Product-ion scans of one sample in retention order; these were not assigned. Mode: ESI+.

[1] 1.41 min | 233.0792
143.113|5700  155.104|4731  156.111|6023  167.033|6992  181.079|6775
186.084|6775  187.016|6346  199.097|5806  199.123|5483  233.078|9999

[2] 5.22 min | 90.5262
79.485|564  81.520|4255  83.064|2768  88.022|9999

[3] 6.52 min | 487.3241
203.140|1150  240.105|758  293.697|795  469.345|758  472.298|876
485.273|931  485.284|822  485.339|822  485.793|1050  487.323|9999

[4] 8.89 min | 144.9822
85.087|1234  103.955|2893  104.041|1213  104.957|936  121.906|1106
121.966|7978  121.996|1149  131.963|3171  133.920|851  144.983|9999

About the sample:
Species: Homo sapiens
Mass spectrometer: maXis
Method: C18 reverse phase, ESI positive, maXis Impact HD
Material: swab of phone back
Extract: ethanol-water (1:1)
Project: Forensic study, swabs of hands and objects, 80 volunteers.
